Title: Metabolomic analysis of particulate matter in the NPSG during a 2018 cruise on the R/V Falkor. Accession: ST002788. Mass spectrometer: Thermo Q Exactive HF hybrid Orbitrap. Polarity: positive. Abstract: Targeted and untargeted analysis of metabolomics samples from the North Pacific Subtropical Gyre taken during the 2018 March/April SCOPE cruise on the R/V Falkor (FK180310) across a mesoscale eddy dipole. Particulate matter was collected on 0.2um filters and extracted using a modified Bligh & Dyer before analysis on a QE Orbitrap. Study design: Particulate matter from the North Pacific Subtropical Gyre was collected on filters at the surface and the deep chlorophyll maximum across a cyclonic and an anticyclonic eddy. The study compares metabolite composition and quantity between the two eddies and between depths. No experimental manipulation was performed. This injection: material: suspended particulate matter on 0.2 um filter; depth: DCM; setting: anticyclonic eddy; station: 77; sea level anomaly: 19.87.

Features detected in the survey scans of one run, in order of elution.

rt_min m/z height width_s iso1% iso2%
10.07 241.155 6.2e4 80 - -
10.07 173.081 5.8e4 134 - -
10.07 149.132 5.7e4 26 - -
10.07 297.170 5.2e4 10 - -
10.07 89.042 5.2e4 5 - -
10.07 450.270 5.2e4 7 - -
10.07 259.008 4.7e4 27 - -
10.07 283.283 4.2e4 8 - -
10.09 290.160 2.2e5 323 - -
10.09 194.118 2.0e5 587 - -
10.09 216.123 1.8e5 17 - -
10.09 165.091 1.6e5 445 - -
10.09 322.186 1.6e5 104 - -
10.09 362.217 1.5e5 199 - -
10.09 181.170 1.5e5 416 - -
10.09 304.175 1.5e5 402 - -
10.09 306.191 1.4e5 201 - -
10.09 246.170 1.4e5 209 - -
10.09 348.202 1.3e5 208 - -
10.09 308.170 1.3e5 150 - -
10.09 274.165 1.3e5 315 - -
10.09 212.128 1.3e5 116 - -
10.09 255.159 1.1e5 324 - -
10.09 264.144 1.0e5 210 - -
10.09 158.154 9.9e4 113 - -
10.09 377.146 9.2e4 9 - -
10.09 274.274 8.3e4 233 - -
10.09 129.091 7.5e4 155 - -
10.09 183.138 6.0e4 30 - -
10.09 226.107 5.9e4 73 - -
10.09 272.149 5.9e4 21 - -
10.09 143.070 5.9e4 140 - -
10.09 290.269 5.1e4 15 - -
10.09 244.191 5.0e4 15 - -
10.09 354.939 4.8e4 12 - -
10.09 268.154 4.6e4 7 - -
10.09 227.296 4.5e4 6 - -
10.10 320.207 1.7e5 202 - -
10.10 210.160 9.6e4 120 - -
10.10 368.228 7.1e4 47 - -
10.10 128.071 6.4e4 130 - -
10.10 147.117 6.2e4 202 - -
10.10 126.103 5.3e4 5 - -
10.10 390.212 5.3e4 23 - -
10.10 218.102 5.0e4 19 - -
10.12 63.064 2.1e5 75 - -
10.12 294.155 4.8e4 5 - -
10.12 224.037 3.8e4 15 - -
10.13 436.254 5.8e4 194 - -
10.13 410.238 4.6e4 10 - -
10.15 332.207 8.9e4 202 - -
10.15 166.082 5.3e4 23 - -
10.18 209.154 5.9e4 62 - -
10.18 184.105 4.3e4 5 - -
10.18 248.095 4.0e4 9 - -
10.19 103.087 2.5e5 4 - -
10.19 113.108 2.5e5 4 - -
10.19 89.071 2.4e5 4 - -
10.19 126.103 2.0e5 5 - -
10.19 116.107 1.8e5 208 - -
10.19 140.082 1.7e5 5 - -
10.19 86.061 1.7e5 26 - -
10.19 127.087 1.7e5 4 - -
10.19 138.055 1.6e5 5 - -
10.19 109.076 1.5e5 47 - -
10.19 130.098 1.3e5 7 - -
10.19 154.086 1.3e5 272 - -
10.19 117.102 1.2e5 15 - -
10.19 100.087 1.2e5 32 - -
10.19 166.098 8.9e4 217 - -
10.19 272.970 8.6e4 8 - -
10.19 153.102 8.2e4 7 - -
10.19 152.082 7.4e4 42 - -
10.19 316.212 7.0e4 155 - -
10.19 225.123 6.7e4 81 - -
10.19 75.100 6.5e4 10 - -
10.19 226.144 6.2e4 54 - -
10.19 245.138 6.0e4 36 - -
10.19 127.098 5.7e4 16 - -
10.19 140.107 4.6e4 12 - -
10.19 142.123 4.6e4 8 - -
10.21 242.139 8.0e4 117 - -
10.21 95.049 7.1e4 4 - -
10.21 159.117 4.0e4 8 - -
10.22 126.091 4.3e4 8 - -
10.24 222.149 5.3e4 14 - -
10.24 376.197 4.9e4 15 - -
10.24 184.097 4.8e4 5 - -
10.24 318.155 4.3e4 17 - -
10.25 125.060 1.8e5 511 - -
10.25 288.180 1.2e5 386 - -
10.25 260.149 1.2e5 128 - -
10.25 87.045 1.0e5 18 - -
10.25 214.144 6.4e4 216 - -
10.25 223.987 6.0e4 6 - -
10.25 113.096 4.9e4 103 - -
10.25 294.191 4.7e4 21 - -
10.25 289.164 4.3e4 13 - -
10.27 336.202 2.5e5 200 - -
10.27 292.175 1.6e5 202 - -
10.27 173.117 3.9e4 9 - -
10.28 285.030 8.7e4 55 - -
10.28 95.049 7.4e4 5 - -
10.28 172.116 5.0e4 38 - -
10.28 160.012 4.8e4 9 - -
10.28 304.212 4.5e4 21 - -
10.28 258.170 4.2e4 6 - -
10.30 225.148 5.8e4 125 - -
10.31 187.097 9.4e4 517 - -
10.31 290.269 5.4e4 14 - -
10.31 315.180 5.2e4 156 - -
10.33 140.107 4.5e4 8 - -
10.33 127.112 4.3e4 9 - -
10.34 106.050 1.7e5 17 - -
10.34 254.999 5.9e4 15 - -
10.34 273.170 4.6e4 14 - -
10.34 337.204 4.4e4 8 - -
10.36 318.191 2.0e5 210 - -
10.36 88.040 8.1e4 28 - -
10.36 420.259 8.0e4 99 - -
10.36 95.049 7.5e4 6 - -
10.36 299.149 5.8e4 36 - -
10.36 251.128 5.5e4 17 - -
10.36 207.102 4.7e4 11 - -
10.36 153.102 4.1e4 7 - -
10.37 143.067 1.0e5 73 - -
10.37 160.097 6.8e4 114 - -
10.37 243.159 4.3e4 5 - -
10.39 118.062 1.2e5 10 - -
10.39 149.132 4.6e4 16 - -
10.40 180.062 1.3e5 11 - -
10.40 238.052 6.6e4 8 - -
10.40 85.065 5.9e4 202 - -
10.40 297.170 5.5e4 19 - -
10.40 190.956 5.1e4 18 - -
10.40 192.138 5.0e4 68 - -
10.40 189.076 4.7e4 14 - -
10.40 203.092 4.4e4 14 - -
10.40 167.143 4.1e4 15 - -
10.40 119.069 3.9e4 6 - -
10.40 83.050 3.9e4 15 - -
10.42 350.217 9.8e4 198 - -
10.42 165.127 6.2e4 54 - -
10.42 192.102 5.8e4 114 - -
10.42 153.127 5.0e4 43 - -
10.43 76.040 1.2e5 15 - -
10.43 169.050 6.9e4 202 - -
10.43 184.075 4.8e4 20 - -
10.45 145.061 1.0e5 13 - -
10.46 126.091 4.8e4 9 - -
10.46 247.167 4.2e4 11 - -
10.48 125.045 2.3e5 201 - -
10.49 418.243 5.4e4 20 - -
10.49 244.191 4.8e4 14 - -
10.49 318.155 4.1e4 13 - -
10.49 360.238 3.8e4 5 - -
10.51 197.117 1.6e5 511 - -
10.51 125.082 1.3e5 123 - -
10.51 166.082 6.2e4 40 - -
10.51 338.217 5.7e4 61 - -
10.53 202.180 2.8e5 167 - -
10.53 89.071 2.1e5 4 - -
10.53 103.087 2.1e5 5 - -
10.53 106.087 1.7e5 122 - -
10.53 131.118 1.6e5 198 - -
10.53 117.102 8.1e4 9 - -
10.53 272.970 7.1e4 19 - -
10.53 245.138 6.9e4 133 - -
10.53 139.087 6.6e4 17 - -
10.53 96.958 5.9e4 27 - -
10.53 348.070 5.6e4 25 - -
10.53 86.072 5.4e4 91 - -
10.53 84.081 4.7e4 24 - -
10.53 207.138 4.3e4 12 - -
10.54 95.049 8.7e4 11 - -
10.54 60.058 8.6e4 13 - -
10.56 185.154 4.9e4 35 - -
10.57 202.040 5.4e4 9 - -
10.57 439.994 5.0e4 18 - -
10.57 438.269 4.2e4 5 - -
10.59 95.049 7.9e4 10 - -
10.60 416.051 7.8e4 24 - -
10.60 183.078 4.5e4 18 - -
10.60 434.275 4.1e4 7 - -
10.62 113.060 2.4e5 517 - -
10.62 302.196 8.4e4 152 - -
10.62 228.159 6.0e4 159 - -
10.62 294.191 5.6e4 20 - -
10.62 259.008 5.6e4 40 - -
10.62 286.165 5.3e4 55 - -
10.62 218.102 5.2e4 38 - -
10.62 207.102 4.6e4 12 - -
10.62 222.149 4.1e4 41 - -
10.62 167.061 4.1e4 6 - -
10.63 301.165 8.3e4 238 - -
10.63 175.071 6.8e4 16 - -
10.63 280.175 6.1e4 46 - -
10.63 360.238 5.1e4 56 - -
10.63 464.992 3.8e4 9 - -
10.66 297.170 4.4e4 5 - -
10.66 287.149 4.2e4 9 - -
10.69 159.076 1.5e5 15 - -
10.69 354.939 4.4e4 9 - -
10.71 176.103 1.9e5 14 - -
10.71 103.087 6.0e4 4 - -
10.71 101.108 5.8e4 6 - -
10.72 334.222 5.3e4 15 - -
10.72 140.107 4.9e4 22 - -
10.77 182.024 1.4e5 186 - -
10.77 246.134 6.2e4 115 - -
10.77 153.102 5.2e4 18 - -
10.77 318.155 4.7e4 5 - -
10.77 87.056 4.5e4 12 - -
10.77 287.149 4.3e4 19 - -
10.77 295.190 4.2e4 10 - -
10.77 119.069 4.1e4 16 - -
10.78 102.055 1.4e5 18 - -
10.78 95.049 6.3e4 6 - -
10.78 418.243 6.3e4 63 - -
10.78 297.169 4.4e4 8 - -
10.78 115.557 4.3e4 42 - -
10.80 198.149 6.8e4 222 - -
10.80 292.063 6.0e4 13 - -
10.80 390.212 5.8e4 37 - -
10.80 450.269 4.8e4 11 - -
10.80 173.117 4.4e4 9 - -
10.80 106.065 4.3e4 9 - -
10.80 678.995 4.2e4 8 - -
10.80 106.038 4.1e4 25 - -
10.81 207.073 8.2e4 202 - -
10.81 397.972 6.0e4 149 - -
10.81 184.105 4.2e4 7 - -
10.81 330.191 3.8e4 14 - -
10.83 252.083 1.7e5 14 - -
10.83 211.056 1.3e5 14 - -
10.83 394.243 5.5e4 39 - -
10.83 313.143 5.3e4 39 - -
10.83 226.144 5.1e4 120 - -
10.83 275.149 4.5e4 71 - -
10.83 207.138 3.9e4 7 - -
10.83 410.238 3.8e4 12 - -
10.84 227.034 4.9e4 9 - -
10.86 206.077 6.0e4 27 - -
10.86 186.028 5.4e4 44 - -
10.86 84.056 5.0e4 5 - -
10.86 175.112 4.7e4 33 - -
10.86 142.123 4.3e4 8 - -
10.86 167.143 4.2e4 21 - -
10.87 171.959 9.0e4 195 - -
10.87 95.049 7.2e4 6 - -
10.87 172.097 6.5e4 134 - -
10.87 294.191 5.8e4 20 - -
10.87 149.060 5.0e4 46 - -
10.87 125.020 4.8e4 6 - -
10.87 268.154 4.3e4 8 - -
10.89 152.047 5.8e4 26 - -
10.89 338.217 5.1e4 13 - -
10.89 152.082 4.3e4 9 - -
10.90 60.058 8.9e4 18 - -
10.90 414.981 4.3e4 6 - -
10.92 81.070 8.7e4 415 - -
10.92 272.185 5.3e4 20 - -
10.92 325.201 5.0e4 26 - -
10.92 221.117 4.8e4 13 - -
10.92 207.102 4.5e4 11 - -
10.92 126.091 4.2e4 14 - -
10.93 278.160 2.1e5 202 - -
10.93 88.113 1.1e5 613 - -
10.93 151.112 1.1e5 518 - -
10.93 95.049 6.6e4 5 - -
10.93 157.170 4.4e4 37 - -
10.93 247.167 4.1e4 10 - -
10.95 190.956 5.0e4 24 - -
10.95 149.132 4.5e4 12 - -
10.95 244.191 4.4e4 16 - -
10.95 295.190 4.3e4 9 - -
10.95 237.112 4.1e4 9 - -
10.95 232.118 3.8e4 6 - -
10.96 372.190 1.8e5 14 - -
10.96 289.164 3.9e4 12 - -
10.98 94.547 2.9e5 29 - -
10.98 304.212 5.2e4 24 - -
10.98 290.269 5.1e4 26 - -
10.98 224.037 4.8e4 35 - -
10.98 297.170 4.8e4 6 - -
10.98 83.050 4.6e4 53 - -
10.98 279.001 4.2e4 9 - -
10.98 448.254 3.9e4 8 - -
10.99 418.159 2.0e5 13 - -
10.99 408.223 7.8e4 98 - -
10.99 272.149 5.3e4 146 - -
10.99 101.108 4.8e4 11 - -
11.01 138.055 6.9e4 47 - -
11.01 131.082 5.5e4 22 - -
11.01 87.056 5.4e4 14 - -
11.01 103.087 5.4e4 17 - -
11.01 464.992 5.1e4 16 - -
11.01 283.282 4.5e4 19 - -
11.01 178.082 4.3e4 11 - -
11.01 207.138 4.2e4 7 - -
11.02 216.123 4.2e4 12 - -
11.04 141.014 4.8e4 14 - -
11.04 228.131 4.6e4 11 - -
11.04 142.086 4.0e4 18 - -
11.05 95.049 9.8e4 6 - -
11.05 227.212 6.0e4 123 - -
11.05 192.138 4.6e4 19 - -
11.05 240.123 4.3e4 9 - -
11.05 376.197 4.3e4 13 - -
11.07 257.138 9.8e4 317 - -
11.07 131.070 7.8e4 204 - -
11.07 127.098 4.7e4 26 - -
11.07 231.116 4.4e4 9 - -
11.08 134.045 1.6e5 13 - -
11.08 88.040 5.2e4 41 - -
11.08 207.102 4.2e4 9 - -
11.08 278.211 3.9e4 20 - -
11.10 158.015 1.7e5 197 - -
11.10 102.022 1.1e5 201 - -
11.10 254.999 4.6e4 24 - -
11.11 123.117 1.5e5 515 - -
11.11 60.058 9.6e4 5 - -
11.11 173.992 8.0e4 130 - -
11.11 160.012 4.8e4 23 - -
11.11 247.167 4.5e4 8 - -
11.11 244.191 4.4e4 5 - -
11.11 153.127 4.3e4 32 - -
11.13 184.073 9.7e4 33 - -
11.13 184.105 4.2e4 11 - -
11.13 346.186 4.0e4 14 - -
11.13 125.020 3.9e4 9 - -
11.13 244.118 3.9e4 12 - -
11.13 84.081 3.8e4 14 - -
11.14 73.065 6.2e4 212 - -
11.14 106.065 5.1e4 20 - -
11.14 286.165 4.8e4 25 - -
11.14 157.170 4.2e4 8 - -
11.14 272.185 4.2e4 10 - -
11.14 167.071 4.1e4 5 - -
11.16 107.049 3.9e4 14 - -
11.17 95.049 7.7e4 10 - -
11.17 183.113 4.2e4 39 - -
11.17 344.207 4.1e4 6 - -
11.17 101.108 4.0e4 5 - -
11.17 243.159 3.8e4 7 - -
11.19 101.985 7.5e4 198 - -
11.19 354.939 4.2e4 15 - -
11.19 279.001 4.0e4 21 - -
11.19 304.212 3.8e4 5 - -
11.20 166.071 2.7e5 200 - -
11.20 183.036 6.5e4 7 - -
11.20 225.123 5.3e4 65 - -
11.20 438.998 5.2e4 73 - -
11.20 206.078 4.7e4 15 - -
11.20 216.123 3.9e4 8 - -
11.20 119.069 3.8e4 9 - -
11.22 60.058 8.3e4 9 - -
11.22 258.170 4.7e4 8 - -
11.23 198.040 2.3e5 92 - -
11.23 95.049 7.4e4 22 - -
11.23 334.222 5.8e4 27 - -
11.25 143.055 7.3e4 197 - -
11.25 179.143 6.6e4 68 - -
11.25 414.980 5.5e4 69 - -
11.25 251.164 4.3e4 24 - -
11.25 221.117 4.1e4 12 - -
11.26 191.107 4.9e4 22 - -
11.26 143.154 3.9e4 12 - -
11.28 130.933 4.1e4 7 - -
11.28 232.118 4.0e4 16 - -
11.29 91.030 7.0e4 137 - -
11.29 236.113 5.7e4 16 - -
11.29 287.149 5.5e4 28 - -
11.29 202.040 4.6e4 15 - -
11.29 337.204 4.4e4 10 - -
11.29 390.212 4.3e4 12 - -
11.29 308.990 4.1e4 23 - -
11.29 143.107 4.0e4 6 - -
11.31 140.021 2.4e5 200 - -
11.31 195.974 9.1e4 74 - -
11.31 167.071 5.0e4 10 - -
11.31 366.212 4.7e4 7 - -
11.31 165.127 4.6e4 28 - -
11.31 140.015 4.1e4 23 - -
11.31 259.118 3.8e4 7 - -
11.33 83.015 1.8e5 200 - -
11.33 267.976 4.8e4 5 - -
11.33 501.914 4.2e4 12 - -
11.33 120.972 4.2e4 32 - -
11.34 237.987 1.9e5 164 - -
11.34 297.170 5.7e4 58 - -
11.34 152.082 5.5e4 11 - -
11.34 244.191 5.3e4 36 - -
11.34 498.950 3.8e4 7 - -
11.36 95.546 5.5e4 14 - -
11.36 332.170 5.3e4 80 - -
11.36 304.212 4.5e4 13 - -
11.36 247.960 4.4e4 17 - -
11.36 175.112 4.3e4 22 - -
11.37 60.058 9.6e4 8 - -
